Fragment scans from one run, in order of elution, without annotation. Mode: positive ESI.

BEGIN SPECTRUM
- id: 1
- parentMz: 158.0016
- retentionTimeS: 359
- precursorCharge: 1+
- 102.0134 | 1000
- 121.0516 | 434
- 84.9590 | 341
- 97.9669 | 334
- 56.9421 | 333
- 63.0007 | 302
- 138.0309 | 274
- 120.0233 | 189
- 91.0542 | 152
- 100.9303 | 124
- 85.0673 | 117
- 116.9755 | 110
- 121.1203 | 56
- 84.0791 | 52
- 94.0373 | 35
END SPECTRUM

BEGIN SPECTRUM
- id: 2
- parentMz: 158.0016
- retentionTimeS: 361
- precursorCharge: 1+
- 60.9843 | 1000
- 121.0510 | 812
- 103.0563 | 428
- 58.0728 | 427
- 84.9591 | 409
- 63.0011 | 366
- 51.0219 | 331
- 79.0547 | 195
- 107.0884 | 144
- 98.9870 | 124
- 102.0142 | 118
- 72.0818 | 98
END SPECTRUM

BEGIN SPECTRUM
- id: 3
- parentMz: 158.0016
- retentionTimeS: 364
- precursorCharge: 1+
- 121.0514 | 1000
- 120.0233 | 777
- 102.0131 | 529
- 143.0719 | 273
- 103.0072 | 250
- 71.0688 | 218
- 72.9851 | 184
- 121.0184 | 168
- 85.0003 | 149
- 60.0824 | 118
- 140.9992 | 97
- 64.9779 | 86
- 118.0688 | 76
- 84.9594 | 75
- 100.0236 | 38
- 72.0850 | 28
END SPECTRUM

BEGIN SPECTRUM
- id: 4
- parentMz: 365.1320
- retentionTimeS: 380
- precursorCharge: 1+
- 365.1370 | 1000
- 140.0671 | 353
- 118.0884 | 99
- 96.0796 | 95
- 349.1303 | 86
- 155.0466 | 86
- 74.0976 | 85
- 156.0419 | 81
- 285.0786 | 80
- 329.1695 | 67
- 254.8580 | 56
- 209.9498 | 49
- 278.1096 | 48
- 228.1800 | 44
- 239.0283 | 41
- 321.1103 | 41
- 291.1985 | 38
- 333.1373 | 32
- 283.0395 | 31
- 248.0213 | 31
- 168.9052 | 30
- 204.0615 | 29
- 237.0544 | 20
- 227.0822 | 16
- 344.8358 | 12
- 145.0262 | 10
- 75.1021 | 9
- 285.1232 | 8
END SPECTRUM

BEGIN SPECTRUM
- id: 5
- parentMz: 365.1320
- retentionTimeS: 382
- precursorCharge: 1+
- 74.0966 | 1000
- 140.0683 | 752
- 118.0848 | 662
- 243.0990 | 571
- 83.0841 | 479
- 154.9728 | 418
- 237.0571 | 385
- 59.0614 | 381
- 193.0276 | 368
- 266.8803 | 348
- 205.0255 | 335
- 98.9811 | 290
- 305.9563 | 279
- 249.0365 | 217
- 105.0344 | 213
- 84.9633 | 194
- 69.0321 | 194
- 203.2129 | 191
- 321.1101 | 185
- 326.9841 | 184
- 124.8965 | 168
- 303.0185 | 166
- 267.8892 | 137
- 203.0572 | 123
- 283.0568 | 122
- 207.8763 | 104
- 332.8987 | 89
- 141.0697 | 88
- 321.0729 | 68
- 285.0778 | 55
- 167.1444 | 42
END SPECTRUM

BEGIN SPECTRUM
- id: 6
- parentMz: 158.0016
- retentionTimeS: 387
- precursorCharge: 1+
- 121.0500 | 1000
- 120.0229 | 792
- 102.0134 | 738
- 84.9590 | 614
- 60.0432 | 525
- 56.9421 | 510
- 97.9687 | 370
- 88.9819 | 359
- 74.9531 | 336
- 116.0616 | 325
- 94.0380 | 263
- 82.0657 | 173
- 100.9305 | 148
- 56.9633 | 138
- 86.0979 | 133
- 116.9757 | 112
- 50.9998 | 91
- 87.0659 | 74
- 91.0578 | 72
- 114.9574 | 43
END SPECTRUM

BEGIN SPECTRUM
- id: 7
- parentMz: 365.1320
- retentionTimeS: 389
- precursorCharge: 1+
- 365.1360 | 1000
- 283.0598 | 158
- 163.0722 | 153
- 237.0530 | 150
- 155.0464 | 145
- 239.0371 | 122
- 156.8855 | 121
- 202.8527 | 119
- 243.0958 | 118
- 95.0850 | 112
- 305.0208 | 112
- 174.0613 | 109
- 137.1312 | 104
- 140.0659 | 95
- 188.9140 | 95
- 202.8148 | 91
- 225.0999 | 88
- 206.1263 | 77
- 75.0994 | 77
- 306.8405 | 72
- 85.1027 | 64
- 324.3651 | 59
- 197.8936 | 41
- 326.0857 | 35
- 244.1356 | 31
- 59.0589 | 30
- 127.0110 | 28
- 327.1539 | 25
- 303.7089 | 15
- 117.0911 | 13
END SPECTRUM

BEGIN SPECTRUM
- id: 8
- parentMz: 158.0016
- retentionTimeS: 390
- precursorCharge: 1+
- 121.0515 | 1000
- 102.0104 | 758
- 105.0714 | 299
- 138.0315 | 287
- 56.9426 | 275
- 106.9939 | 275
- 116.0691 | 175
- 84.9610 | 173
- 140.0684 | 166
- 101.0313 | 124
- 116.9816 | 121
- 94.0396 | 115
- 97.9675 | 99
- 78.9980 | 90
- 72.9846 | 48
- 143.1503 | 35
- 60.9870 | 31
END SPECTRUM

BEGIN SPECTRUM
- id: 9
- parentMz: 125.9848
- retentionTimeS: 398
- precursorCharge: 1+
- 88.0746 | 1000
- 98.9844 | 1000
- 56.9632 | 868
- 93.9570 | 646
- 80.9718 | 551
- 95.9544 | 389
- 122.9649 | 340
- 57.0703 | 329
- 112.1001 | 321
- 60.0887 | 297
- 86.0587 | 238
- 85.0006 | 160
- 70.9903 | 125
- 85.0787 | 125
- 84.1201 | 34
END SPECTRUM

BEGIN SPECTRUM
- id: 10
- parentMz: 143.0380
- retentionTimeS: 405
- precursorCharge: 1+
- 60.9864 | 1000
- 102.0133 | 270
- 56.9647 | 141
- 84.9597 | 103
- 88.9920 | 98
- 70.0118 | 80
- 78.9975 | 77
- 61.0064 | 74
- 79.0187 | 66
- 120.0237 | 63
- 77.0170 | 63
- 121.9665 | 59
- 113.0285 | 55
- 88.0228 | 47
- 100.0749 | 35
- 129.1077 | 31
- 131.9631 | 29
- 68.9978 | 25
- 58.0643 | 23
- 68.0079 | 23
- 104.0168 | 22
- 104.9071 | 21
END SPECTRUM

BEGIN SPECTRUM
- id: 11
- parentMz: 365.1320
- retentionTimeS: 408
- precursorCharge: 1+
- 365.1351 | 1000
- 57.0691 | 174
- 242.8792 | 108
- 74.0963 | 93
- 213.0420 | 82
- 306.9420 | 81
- 214.9180 | 78
- 267.0420 | 77
- 75.0986 | 70
- 265.8965 | 62
- 174.0613 | 61
- 267.8900 | 61
- 243.0997 | 56
- 254.8587 | 39
- 232.8832 | 32
- 324.3403 | 7
END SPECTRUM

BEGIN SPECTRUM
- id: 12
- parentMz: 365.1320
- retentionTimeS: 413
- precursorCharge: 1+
- 365.1360 | 1000
- 308.9151 | 120
- 258.8777 | 84
- 242.9059 | 76
- 235.8784 | 71
- 197.8894 | 68
- 185.0375 | 67
- 254.8587 | 61
- 295.2774 | 59
- 236.8456 | 46
- 195.0385 | 40
- 98.9849 | 40
- 253.8856 | 39
- 283.9135 | 38
- 127.0135 | 33
- 309.1216 | 32
- 101.0591 | 29
- 306.9437 | 29
- 243.1317 | 25
- 243.1002 | 24
- 237.1123 | 21
- 98.0322 | 15
END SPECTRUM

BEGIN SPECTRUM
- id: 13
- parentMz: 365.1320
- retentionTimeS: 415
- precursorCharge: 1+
- 74.0963 | 1000
- 306.8773 | 724
- 183.0775 | 703
- 190.9953 | 598
- 285.9086 | 576
- 98.9819 | 488
- 127.0147 | 457
- 203.0560 | 404
- 233.0419 | 314
- 228.1025 | 305
- 243.0983 | 281
- 157.0068 | 280
- 239.8770 | 271
- 190.8711 | 262
- 213.8653 | 245
- 284.8932 | 236
- 258.8770 | 190
- 254.8587 | 175
- 251.8848 | 171
- 226.9149 | 156
- 220.0872 | 154
- 121.0983 | 153
- 141.0740 | 148
- 251.2351 | 144
- 331.2307 | 125
- 226.8850 | 121
- 211.0172 | 88
- 297.8744 | 85
- 63.8917 | 73
- 236.1016 | 52
END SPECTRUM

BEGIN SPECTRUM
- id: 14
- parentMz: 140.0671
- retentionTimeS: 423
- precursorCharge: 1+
- 60.9863 | 1000
- 98.9844 | 720
- 102.0135 | 251
- 56.9639 | 162
- 80.9738 | 161
- 88.9923 | 134
- 140.0688 | 125
- 78.9968 | 117
- 120.0234 | 92
- 74.0967 | 83
- 96.0783 | 77
- 79.0196 | 40
- 102.0694 | 39
- 121.0256 | 33
- 84.9593 | 27
- 81.0545 | 26
- 80.9455 | 26
- 99.1126 | 22
- 70.0123 | 20
END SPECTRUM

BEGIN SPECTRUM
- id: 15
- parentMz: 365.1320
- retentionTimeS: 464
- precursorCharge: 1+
- 365.1360 | 1000
- 140.0692 | 561
- 282.0524 | 274
- 228.0984 | 177
- 254.0589 | 102
- 131.0591 | 95
- 145.0256 | 94
- 163.0784 | 92
- 243.0943 | 80
- 72.0896 | 77
- 283.9184 | 76
- 96.0798 | 71
- 144.9962 | 60
- 251.1745 | 59
- 306.1505 | 55
- 177.0534 | 50
- 127.0187 | 48
- 363.0898 | 46
- 251.1142 | 36
- 307.1796 | 32
- 303.1422 | 31
- 242.9098 | 30
- 323.0751 | 29
- 238.1559 | 25
- 300.0786 | 21
- 267.8893 | 15
- 195.1158 | 12
END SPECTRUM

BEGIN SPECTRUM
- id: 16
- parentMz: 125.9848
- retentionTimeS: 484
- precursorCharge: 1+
- 85.0490 | 1000
- 86.0074 | 473
- 120.9684 | 331
- 100.0780 | 276
- 70.9408 | 189
- 111.9672 | 170
- 57.0468 | 163
- 86.0972 | 158
- 84.9592 | 127
- 65.0420 | 112
- 98.9814 | 79
END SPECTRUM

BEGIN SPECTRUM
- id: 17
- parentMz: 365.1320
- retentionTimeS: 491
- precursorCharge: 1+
- 365.1365 | 1000
- 243.1002 | 138
- 185.1127 | 132
- 150.0145 | 130
- 183.0818 | 117
- 288.8740 | 97
- 295.9254 | 92
- 185.0440 | 88
- 166.0070 | 82
- 266.8839 | 71
- 165.1054 | 64
- 248.9188 | 60
- 127.0150 | 59
- 87.1008 | 48
- 188.0698 | 44
- 363.1561 | 37
- 193.0563 | 32
- 229.1532 | 28
- 240.0374 | 23
- 260.0222 | 23
- 74.0962 | 22
- 124.1274 | 12
END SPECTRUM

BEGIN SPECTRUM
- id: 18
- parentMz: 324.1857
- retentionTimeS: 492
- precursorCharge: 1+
- 224.0897 | 1000
- 124.0738 | 469
- 324.1901 | 296
- 106.0622 | 257
- 123.0054 | 101
- 209.1542 | 97
- 225.0916 | 95
- 57.0692 | 77
- 220.8778 | 67
- 307.1312 | 62
- 123.0647 | 52
- 124.1265 | 48
- 125.0748 | 48
- 81.0668 | 45
- 84.0791 | 45
- 266.9516 | 42
- 180.8537 | 40
- 238.1080 | 38
- 309.1642 | 37
- 209.1148 | 35
- 141.0902 | 34
- 95.0829 | 34
- 195.1112 | 33
- 124.0060 | 30
- 127.1147 | 30
- 226.9292 | 29
- 253.1069 | 29
- 140.0203 | 29
- 137.1066 | 28
- 233.0098 | 27
- 85.0848 | 27
- 131.0845 | 24
- 97.0990 | 24
- 293.1728 | 21
- 126.0778 | 21
END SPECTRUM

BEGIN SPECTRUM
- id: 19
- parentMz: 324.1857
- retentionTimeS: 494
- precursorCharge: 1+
- 224.0896 | 1000
- 124.0726 | 736
- 324.1887 | 319
- 106.0623 | 173
- 84.0819 | 137
- 123.0069 | 91
- 293.1754 | 86
- 86.0978 | 73
- 209.1199 | 55
- 172.8602 | 53
- 198.8770 | 53
- 109.0507 | 49
- 225.0947 | 49
- 254.0117 | 45
- 264.1651 | 42
- 137.1319 | 42
- 224.2657 | 32
- 207.1003 | 30
- 226.0949 | 29
- 124.1447 | 29
- 107.0672 | 26
- 207.1352 | 26
- 124.0063 | 25
- 153.0917 | 25
- 197.0474 | 25
- 149.1003 | 23
- 157.0500 | 22
- 268.1971 | 22
- 206.0816 | 21
END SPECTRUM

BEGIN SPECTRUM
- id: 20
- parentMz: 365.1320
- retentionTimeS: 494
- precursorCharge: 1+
- 365.1360 | 1000
- 150.0785 | 367
- 234.1335 | 327
- 243.1006 | 178
- 220.8809 | 109
- 116.1064 | 100
- 90.9756 | 87
- 235.1369 | 85
- 206.0817 | 74
- 74.0578 | 68
- 280.1230 | 62
- 147.1147 | 62
- 257.9570 | 60
- 197.1302 | 59
- 223.0768 | 57
- 155.0465 | 55
- 127.0158 | 55
- 168.1013 | 50
- 244.8818 | 49
- 266.8783 | 46
- 74.0953 | 44
- 348.1376 | 39
- 201.0268 | 37
- 98.9850 | 25
- 194.0746 | 24
- 240.0323 | 21
- 320.2942 | 18
- 225.8942 | 18
- 69.0811 | 18
- 251.8437 | 16
- 221.0678 | 8
END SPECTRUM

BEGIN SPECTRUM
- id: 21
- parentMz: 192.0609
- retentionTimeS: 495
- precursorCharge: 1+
- 135.0441 | 1000
- 113.9638 | 927
- 72.9361 | 533
- 110.0093 | 347
- 58.0648 | 269
- 67.0195 | 129
- 82.0129 | 122
- 66.0189 | 116
- 136.0728 | 113
- 107.0458 | 98
- 68.9821 | 96
- 133.0662 | 77
- 91.9575 | 70
- 70.9409 | 66
- 111.9685 | 63
- 100.9450 | 62
- 82.0628 | 61
- 107.9596 | 59
- 116.9908 | 49
- 134.0681 | 47
- 128.0221 | 44
- 71.9401 | 41
- 90.9460 | 40
- 66.9327 | 40
- 177.0981 | 39
- 59.0722 | 39
- 108.9713 | 37
- 77.0379 | 36
- 101.0250 | 36
- 83.0678 | 34
- 125.0591 | 34
- 110.0595 | 32
- 136.0477 | 31
- 98.9852 | 31
- 148.1103 | 29
- 162.0669 | 27
END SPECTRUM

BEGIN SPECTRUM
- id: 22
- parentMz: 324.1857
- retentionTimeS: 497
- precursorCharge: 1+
- 224.0897 | 1000
- 124.0732 | 530
- 324.1885 | 229
- 225.0964 | 113
- 123.0068 | 101
- 209.1178 | 100
- 125.0760 | 93
- 106.0628 | 89
- 237.1119 | 83
- 284.8931 | 66
- 254.1143 | 65
- 196.8736 | 45
- 84.0796 | 44
- 115.0430 | 34
- 67.0535 | 33
- 158.9044 | 32
- 226.0972 | 31
- 206.0772 | 29
- 229.9144 | 29
- 218.8670 | 29
- 166.0472 | 25
- 319.0201 | 25
- 109.0471 | 25
- 209.1499 | 25
- 264.8887 | 24
- 210.1200 | 23
- 153.0539 | 21
- 239.0222 | 21
- 151.0944 | 20
END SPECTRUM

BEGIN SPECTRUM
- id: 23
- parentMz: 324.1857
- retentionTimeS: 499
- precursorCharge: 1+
- 224.0900 | 1000
- 324.1901 | 232
- 124.0727 | 179
- 106.0630 | 178
- 123.0046 | 127
- 184.1079 | 90
- 225.0932 | 85
- 213.0472 | 85
- 241.0299 | 71
- 87.1041 | 65
- 84.0795 | 63
- 57.0687 | 62
- 141.0132 | 56
- 112.0750 | 52
- 97.1025 | 51
- 209.1152 | 50
- 129.1010 | 48
- 186.0548 | 48
- 209.1550 | 48
- 125.0785 | 47
- 133.0982 | 46
- 197.1403 | 45
- 155.0122 | 45
- 83.0860 | 44
- 217.0773 | 42
- 212.1451 | 42
- 281.1719 | 39
- 238.8881 | 38
- 195.1017 | 34
- 309.2253 | 30
- 226.8770 | 28
- 224.9083 | 28
- 283.9843 | 28
- 85.0804 | 27
- 107.0637 | 25
- 153.0559 | 24
END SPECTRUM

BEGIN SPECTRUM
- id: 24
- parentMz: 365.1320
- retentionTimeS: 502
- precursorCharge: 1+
- 365.1368 | 1000
- 140.0696 | 166
- 243.0987 | 129
- 224.0891 | 112
- 154.0753 | 99
- 127.0158 | 97
- 75.0995 | 96
- 118.0884 | 84
- 97.0991 | 81
- 69.0323 | 74
- 327.2229 | 62
- 186.8996 | 60
- 186.1159 | 60
- 249.0211 | 52
- 209.0049 | 49
- 267.8902 | 48
- 59.0592 | 47
- 220.0834 | 45
- 195.0465 | 44
- 164.0178 | 36
- 306.1850 | 33
- 203.0562 | 32
- 226.8720 | 28
- 254.1896 | 23
- 156.0820 | 20
- 234.1113 | 17
- 262.0497 | 10
- 308.1680 | 6
END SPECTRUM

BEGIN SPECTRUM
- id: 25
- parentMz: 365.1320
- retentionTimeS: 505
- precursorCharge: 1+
- 365.1366 | 1000
- 140.0674 | 109
- 178.0976 | 100
- 185.1126 | 79
- 319.2091 | 73
- 244.0985 | 66
- 98.9814 | 65
- 224.0204 | 62
- 325.1375 | 52
- 216.9032 | 48
- 264.8888 | 39
- 197.0376 | 37
- 258.9419 | 37
- 224.0938 | 34
- 323.3324 | 33
- 298.0580 | 30
- 233.9657 | 27
- 185.2396 | 25
- 105.0345 | 25
- 306.0786 | 24
- 74.0958 | 21
- 306.1507 | 17
- 262.1193 | 13
- 242.8791 | 12
END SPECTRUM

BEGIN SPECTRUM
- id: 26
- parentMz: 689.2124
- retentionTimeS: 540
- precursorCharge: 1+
- 689.2204 | 1000
- 556.1417 | 30
- 555.1116 | 29
- 235.1413 | 26
- 452.0962 | 17
- 671.1968 | 16
- 630.1999 | 14
- 485.1063 | 13
- 499.1210 | 13
- 544.1263 | 13
- 348.2136 | 13
- 407.0091 | 12
- 573.1245 | 12
- 266.1443 | 11
- 350.9877 | 11
- 588.1366 | 11
- 391.0211 | 11
- 407.0957 | 10
- 209.1282 | 10
- 477.0825 | 10
- 411.0789 | 9
- 387.2095 | 9
- 69.0681 | 9
- 572.1098 | 9
- 528.1193 | 9
- 247.9581 | 8
- 344.9741 | 8
- 611.1974 | 8
- 567.0857 | 8
- 507.2237 | 7
- 561.1337 | 7
- 390.0355 | 7
- 629.2015 | 7
- 372.0099 | 6
- 645.6343 | 6
- 390.0033 | 6
END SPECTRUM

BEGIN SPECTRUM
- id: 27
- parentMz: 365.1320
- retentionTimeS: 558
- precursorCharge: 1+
- 365.1355 | 1000
- 243.1047 | 275
- 168.0975 | 190
- 84.0819 | 172
- 211.0277 | 152
- 208.9644 | 151
- 236.8598 | 144
- 298.0769 | 136
- 186.9468 | 119
- 301.1689 | 114
- 176.9964 | 108
- 349.2214 | 94
- 200.9919 | 80
- 74.0961 | 78
- 96.0457 | 76
- 194.1195 | 73
- 209.1171 | 67
- 287.0704 | 65
- 284.9387 | 51
- 185.1170 | 50
- 313.1421 | 45
- 243.8491 | 38
- 147.0383 | 35
- 70.0352 | 35
- 84.0946 | 34
- 203.0555 | 34
- 98.0206 | 32
- 312.0613 | 30
- 201.8585 | 29
- 251.2399 | 24
- 281.0891 | 22
- 105.0361 | 21
- 171.9958 | 13
END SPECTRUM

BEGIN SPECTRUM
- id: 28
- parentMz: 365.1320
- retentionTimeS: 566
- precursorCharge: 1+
- 365.1361 | 1000
- 280.0965 | 543
- 349.2233 | 282
- 283.0399 | 215
- 243.0957 | 203
- 127.0181 | 167
- 150.1146 | 167
- 74.0955 | 146
- 150.0893 | 145
- 193.1317 | 131
- 250.9899 | 103
- 130.0953 | 102
- 201.1146 | 99
- 257.0803 | 80
- 298.1060 | 78
- 209.0595 | 77
- 174.0610 | 73
- 84.0598 | 69
- 261.2048 | 68
- 281.1183 | 66
- 251.1580 | 62
- 185.1689 | 58
- 348.1499 | 53
- 254.9798 | 53
- 179.1194 | 48
- 197.0750 | 48
- 270.1347 | 47
- 96.0814 | 45
- 228.0237 | 44
- 86.1003 | 39
- 148.0386 | 38
- 293.8059 | 37
- 88.0778 | 34
- 325.2431 | 32
- 283.9516 | 30
- 263.3321 | 22
END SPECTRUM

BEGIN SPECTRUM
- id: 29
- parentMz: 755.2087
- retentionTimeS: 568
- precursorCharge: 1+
- 687.2288 | 1000
- 688.2313 | 613
- 689.2322 | 440
- 755.2163 | 432
- 691.2307 | 209
- 690.2361 | 152
- 709.2135 | 57
- 711.2194 | 48
- 710.2104 | 40
- 713.2097 | 26
END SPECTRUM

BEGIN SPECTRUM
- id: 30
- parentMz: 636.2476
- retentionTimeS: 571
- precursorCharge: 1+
- 636.2535 | 1000
- 536.1533 | 29
- 431.1320 | 16
- 320.0666 | 15
- 319.0347 | 14
- 122.0579 | 13
- 337.0451 | 13
- 229.1157 | 12
- 429.1174 | 11
- 161.1064 | 9
- 277.0238 | 9
- 220.1224 | 9
- 389.0959 | 8
- 317.0537 | 8
- 303.0431 | 8
- 357.1001 | 7
- 243.0294 | 7
- 348.1186 | 7
- 441.1222 | 6
- 501.1423 | 6
- 279.1568 | 6
- 295.0334 | 6
- 175.0864 | 6
- 417.1935 | 6
- 279.0411 | 6
- 261.0425 | 5
- 210.0200 | 5
- 433.1438 | 5
END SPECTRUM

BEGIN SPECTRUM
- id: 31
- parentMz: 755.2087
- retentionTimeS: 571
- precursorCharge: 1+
- 687.2280 | 1000
- 688.2297 | 527
- 689.2308 | 458
- 755.2156 | 318
- 691.2271 | 210
- 690.2320 | 160
- 711.2179 | 64
- 589.4669 | 53
- 710.2165 | 37
- 709.2082 | 36
- 713.2139 | 36
- 653.2062 | 34
- 669.2240 | 28
- 365.1363 | 27
- 605.2078 | 22
- 684.7490 | 20
END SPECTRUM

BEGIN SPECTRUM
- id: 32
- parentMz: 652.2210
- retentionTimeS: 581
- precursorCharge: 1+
- 652.2275 | 1000
- 373.0165 | 36
- 457.0917 | 33
- 491.1389 | 31
- 158.9604 | 29
- 317.1776 | 20
- 463.0825 | 18
- 320.0901 | 18
- 553.1292 | 17
- 339.0386 | 16
- 265.0287 | 15
- 475.1290 | 14
- 333.0253 | 14
- 324.0160 | 14
- 366.0331 | 13
- 353.0183 | 12
- 487.7684 | 12
- 552.1295 | 12
- 438.2307 | 12
- 592.6249 | 12
- 394.1274 | 11
- 399.8189 | 9
- 536.1268 | 9
- 367.0306 | 9
- 565.9826 | 8
- 437.2544 | 8
- 381.0711 | 7
- 321.1786 | 7
- 557.2176 | 7
- 298.9790 | 7
- 488.7401 | 6
- 291.0260 | 6
- 546.1757 | 6
- 110.0888 | 6
- 581.2401 | 6
- 534.2692 | 5
END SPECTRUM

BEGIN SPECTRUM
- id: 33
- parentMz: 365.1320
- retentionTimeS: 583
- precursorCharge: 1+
- 365.1349 | 1000
- 347.1681 | 274
- 280.0977 | 165
- 293.1726 | 139
- 323.1208 | 139
- 321.1191 | 132
- 349.2215 | 95
- 284.9392 | 88
- 155.0422 | 83
- 315.7183 | 76
- 224.0845 | 74
- 189.0414 | 66
- 144.0794 | 55
- 169.0133 | 54
- 243.0998 | 54
- 277.0933 | 54
- 331.0813 | 53
- 60.0431 | 53
- 348.1693 | 52
- 326.0604 | 52
- 91.9807 | 51
- 353.9913 | 50
- 56.0509 | 48
- 163.0716 | 46
- 221.1301 | 44
- 197.8892 | 41
- 349.0988 | 38
- 84.0820 | 33
- 168.0172 | 30
- 237.0410 | 29
- 291.0398 | 28
- 299.0761 | 26
- 324.1796 | 24
- 127.0413 | 22
- 215.0596 | 21
- 259.0863 | 18
END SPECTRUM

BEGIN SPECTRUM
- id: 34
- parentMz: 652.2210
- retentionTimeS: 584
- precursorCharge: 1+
- 652.2275 | 1000
- 553.1296 | 31
- 552.1228 | 28
- 354.0246 | 22
- 405.1732 | 18
- 213.0670 | 14
- 506.1196 | 14
- 309.1019 | 14
- 544.5223 | 13
- 353.0187 | 13
- 648.0256 | 13
- 262.0884 | 12
- 518.1183 | 12
- 337.0248 | 12
- 543.0302 | 12
- 292.9949 | 12
- 598.2828 | 12
- 550.1824 | 12
- 421.9518 | 12
- 323.0091 | 12
- 637.2998 | 11
- 375.1028 | 11
- 568.1645 | 11
- 297.0322 | 10
- 409.1068 | 9
- 649.3813 | 9
- 388.1624 | 9
- 591.2841 | 8
- 252.0367 | 7
- 569.0300 | 7
- 556.1905 | 6
- 556.2639 | 6
- 375.0695 | 6
- 429.0249 | 5
- 372.3564 | 5
- 430.1211 | 5
END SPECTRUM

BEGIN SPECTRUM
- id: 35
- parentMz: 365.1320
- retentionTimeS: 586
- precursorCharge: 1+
- 365.1360 | 1000
- 347.1666 | 336
- 93.0711 | 199
- 294.9910 | 161
- 280.0968 | 148
- 348.1758 | 73
- 267.1602 | 59
- 351.2075 | 59
- 305.2075 | 55
- 127.0148 | 54
- 223.1436 | 53
- 238.1238 | 53
- 223.0714 | 50
- 283.1684 | 47
- 185.0467 | 46
- 328.2350 | 44
- 165.1039 | 43
- 233.0676 | 41
- 239.9302 | 39
- 208.9697 | 38
- 320.1020 | 38
- 221.1292 | 37
- 102.0906 | 36
- 210.0704 | 31
- 248.0235 | 30
- 199.1099 | 28
- 159.0794 | 26
- 243.0997 | 25
- 120.0804 | 20
- 237.1120 | 20
- 267.0728 | 16
- 275.1289 | 14
- 237.0893 | 8
END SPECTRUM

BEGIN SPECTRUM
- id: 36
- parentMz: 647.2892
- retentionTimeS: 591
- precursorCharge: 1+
- 647.2957 | 1000
- 429.1040 | 6
END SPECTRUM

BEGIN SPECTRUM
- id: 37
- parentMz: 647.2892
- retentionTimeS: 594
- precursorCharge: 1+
- 647.2950 | 1000
- 461.1921 | 19
- 629.2801 | 12
- 477.1891 | 10
- 632.3038 | 10
- 60.0673 | 10
- 631.2996 | 9
- 243.1351 | 8
- 397.2449 | 8
- 490.0265 | 8
- 99.1257 | 7
- 543.9554 | 7
- 529.1147 | 7
- 412.7783 | 6
- 547.1375 | 6
- 491.2062 | 6
- 303.8441 | 6
- 445.0998 | 5
- 567.3073 | 5
END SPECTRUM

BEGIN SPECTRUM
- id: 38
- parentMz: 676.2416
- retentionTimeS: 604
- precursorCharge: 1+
- 676.2485 | 1000
- 561.3618 | 171
- 118.0865 | 50
- 562.3618 | 48
- 319.2356 | 33
- 243.1325 | 22
- 487.1260 | 10
- 90.9761 | 9
- 361.2424 | 8
- 443.2466 | 7
- 421.0865 | 7
- 608.5302 | 6
- 563.3715 | 6
- 201.1246 | 6
- 264.0286 | 5
- 514.2079 | 5
- 432.1200 | 5
- 376.0140 | 5
END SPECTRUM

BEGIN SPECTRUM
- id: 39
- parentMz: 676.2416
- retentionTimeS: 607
- 676.2495 | 1000
- 561.3617 | 96
- 562.3635 | 39
- 118.0869 | 36
- 460.1350 | 11
- 432.1165 | 10
- 121.0749 | 8
- 414.1297 | 8
- 567.7789 | 7
- 378.0277 | 7
- 388.1288 | 7
- 523.1562 | 7
- 673.8532 | 7
- 317.0596 | 6
- 481.0773 | 6
- 407.1516 | 6
- 527.4597 | 6
- 277.0244 | 6
- 483.1266 | 6
- 478.1248 | 6
- 346.0840 | 5
- 401.2319 | 5
- 590.2004 | 5
END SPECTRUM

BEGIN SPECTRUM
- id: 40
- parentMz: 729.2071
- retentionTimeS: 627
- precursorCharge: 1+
- 729.2152 | 1000
- 711.2036 | 14
- 712.2039 | 9
- 656.1552 | 6
- 514.0841 | 6
- 284.0995 | 6
- 345.0099 | 6
- 648.2277 | 6
- 328.9831 | 5
- 585.1223 | 5
END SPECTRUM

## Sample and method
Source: Streptomyces sp.
Sample: strain: CBMAI 2043; material: culture broth
Title: Endophytic Streptomyces sp. CBMAI 2043
